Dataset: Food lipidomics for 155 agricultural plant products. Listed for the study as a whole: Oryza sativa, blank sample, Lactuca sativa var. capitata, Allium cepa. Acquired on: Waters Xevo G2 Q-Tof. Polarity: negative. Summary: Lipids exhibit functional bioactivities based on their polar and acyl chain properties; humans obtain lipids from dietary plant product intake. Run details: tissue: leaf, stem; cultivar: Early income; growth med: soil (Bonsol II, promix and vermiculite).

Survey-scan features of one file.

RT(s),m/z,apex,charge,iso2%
300,912.682,3.2e2,-,-
300,828.567,5.6e2,-,-
300,533.451,3.2e2,-,-
300,948.601,2.7e2,-,-
300,819.535,2.1e2,-,-
301,831.589,3.6e2,-,-
301,800.531,1.8e2,-,-
301,123.058,1.7e2,-,-
301,997.668,5.3e2,-,-
301,914.696,1.8e2,-,-
301,830.600,5.9e2,-,-
301,669.450,5.4e2,-,-
301,927.652,5.4e2,-,-
301,841.575,2.9e2,-,-
301,697.476,2.8e2,-,-
301,868.646,2.2e2,-,-
301,808.592,2.1e2,-,-
301,755.559,1.7e2,-,-
301,969.517,4.6e2,-,-
302,772.576,4.0e2,-,-
302,901.676,3.1e2,-,-
302,1006.510,2.8e2,-,-
302,902.665,1.6e2,-,-
302,814.564,3.9e2,-,-
302,782.572,2.3e2,-,-
302,803.561,5.4e2,-,-
302,826.569,4.8e2,-,-
302,918.672,3.9e2,-,-
302,320.718,2.4e2,-,-
302,904.673,1.7e2,-,-
302,999.540,1.6e2,-,-
302,928.629,2.8e2,-,-
302,134.035,2.2e2,-,-
303,1044.698,4.8e2,1,-
303,917.673,3.9e2,-,-
303,916.670,2.4e2,-,-
303,900.675,5.5e2,-,-
303,1006.499,3.2e2,-,-
303,843.587,2.7e2,-,-
303,827.585,2.4e2,-,-
303,877.662,2.2e2,-,-
303,1099.716,1.8e2,-,-
303,829.578,1.8e2,-,-
303,968.663,1.6e2,-,-
303,913.678,5.0e2,-,-
303,197.807,4.0e2,-,-
303,637.508,3.7e2,-,-
303,127.048,2.9e2,-,-
303,995.532,2.4e2,-,-
303,485.282,2.2e2,-,-
303,566.408,2.2e2,-,-
303,792.529,2.2e2,-,-
303,968.534,3.8e2,-,-
303,137.008,3.4e2,-,-
303,840.567,3.2e2,-,-
303,849.604,1.9e2,-,-
304,1033.659,4.9e2,1,-
304,876.671,4.9e2,-,-
304,943.498,4.2e2,-,-
304,890.646,3.5e2,-,-
304,1005.491,2.9e2,-,-
304,697.490,2.5e2,-,-
304,566.400,2.3e2,-,-
304,1070.728,2.3e2,-,-
304,945.513,1.9e2,1,-
304,698.483,1.8e2,-,-
304,937.520,2.5e2,-,-
304,992.546,2.3e2,-,-
304,827.564,2.3e2,-,-
304,123.055,2.0e2,-,-
304,531.438,2.2e2,-,-
304,672.462,4.2e2,-,-
304,828.576,4.0e2,-,-
304,144.883,2.9e2,-,-
304,884.574,2.7e2,-,-
305,767.562,3.8e2,-,-
305,505.419,3.4e2,-,-
305,829.601,4.9e2,-,-
305,833.620,4.4e2,-,-
305,800.548,3.8e2,-,-
305,944.490,3.4e2,-,-
305,972.531,3.2e2,-,-
305,847.592,2.0e2,-,-
305,195.809,5.0e2,-,-
305,696.463,3.5e2,-,-
305,993.536,3.1e2,-,-
305,1003.589,1.7e2,-,-
305,826.558,4.7e2,-,-
306,862.648,5.5e2,1,-
306,803.567,3.6e2,-,-
306,831.607,3.5e2,-,-
306,992.533,2.3e2,-,-
306,804.572,5.2e2,-,-
306,971.515,6.1e2,-,-
306,627.477,6.1e2,-,-
306,672.473,4.2e2,-,-
306,896.636,3.4e2,-,-
306,1005.506,2.8e2,-,-
306,670.468,2.3e2,-,-
306,1022.482,1.7e2,-,-
307,861.645,6.5e2,-,-
307,819.571,3.7e2,-,-
307,798.652,3.6e2,-,-
307,846.660,2.8e2,-,-
307,815.565,5.0e2,-,-
307,804.587,4.3e2,-,-
307,597.455,3.8e2,-,-
307,986.516,1.8e2,-,-
307,697.474,4.2e2,-,-
307,611.562,3.2e2,-,-
307,182.836,2.7e2,-,-
308,599.531,6.4e2,-,-
308,831.596,3.9e2,-,-
308,812.547,3.8e2,-,-
308,863.665,1.6e2,-,-
308,669.445,3.8e2,-,-
308,627.543,3.7e2,-,-
308,187.942,2.5e2,-,-
308,805.570,2.4e2,-,-
308,822.584,2.2e2,-,-
308,322.715,3.4e2,-,-
308,860.635,3.4e2,-,-
308,139.009,1.6e2,-,-
309,669.457,5.5e2,-,-
309,972.521,3.1e2,-,-
309,828.565,3.0e2,-,-
309,855.608,2.4e2,-,-
309,965.548,2.2e2,-,-
309,814.553,4.4e2,-,-
309,144.882,3.1e2,-,-
309,717.590,6.6e2,-,-
309,160.841,2.4e2,-,-
311,1008.567,6.2e2,-,-
311,1004.545,6.0e2,-,-
311,1003.569,5.4e2,-,-
311,1591.135,5.3e2,-,-
311,199.805,3.8e2,-,-
311,936.517,3.0e2,-,-
312,195.811,6.1e2,-,-
312,931.516,5.2e2,-,-
312,724.606,4.6e2,-,-
313,1079.426,4.7e2,-,-
313,725.621,2.0e2,-,-
314,935.543,1.8e2,-,-
315,918.540,2.5e2,-,-
315,678.609,2.4e2,-,-
316,967.547,2.5e2,-,-
318,1031.557,4.0e2,-,-
318,1021.577,3.3e2,-,-
319,1025.558,3.7e2,-,-
319,985.551,2.6e2,-,-
320,1007.546,5.0e2,-,-
320,982.546,3.6e2,-,-
320,1010.560,3.2e2,-,-
320,784.577,2.7e2,-,-
320,962.556,2.4e2,-,-
320,868.633,1.8e2,-,-
320,1001.559,3.6e2,-,-
320,123.053,2.7e2,-,-
321,769.571,6.8e2,-,-
321,1049.544,2.4e2,-,-
321,1062.697,1.6e2,-,-
322,195.814,4.2e2,-,-
322,1036.681,2.1e2,1,-
323,990.512,6.2e2,-,-
323,826.557,5.1e2,-,-
323,1015.547,4.9e2,-,-
323,830.576,4.5e2,-,-
323,810.610,3.2e2,-,-
323,1050.533,3.0e2,-,-
323,694.468,2.9e2,-,-
323,896.639,2.0e2,-,-
323,857.619,3.4e2,-,-
323,870.626,3.1e2,1,-
323,697.481,2.5e2,-,-
323,716.606,7.0e2,-,-
323,1036.592,4.1e2,-,-
323,797.593,2.4e2,-,-
323,1063.700,2.2e2,-,-
323,953.510,2.0e2,-,-
324,738.636,4.8e2,1,-
324,841.590,3.1e2,-,-
324,740.619,2.8e2,-,-
324,1037.564,2.6e2,-,-
324,863.668,7.1e2,-,-
324,869.608,6.0e2,-,-
324,1016.556,5.0e2,1,-
324,988.539,4.8e2,-,-
324,987.523,4.8e2,-,-
324,769.582,4.4e2,-,-
324,924.640,3.2e2,-,-
324,885.631,3.1e2,-,-
324,199.802,2.6e2,-,-
324,865.635,2.4e2,-,-
324,925.659,2.0e2,-,-
324,758.625,2.0e2,-,-
324,796.584,3.8e2,-,-
324,893.660,3.5e2,-,-
324,884.635,2.7e2,-,-
324,724.618,2.3e2,-,-
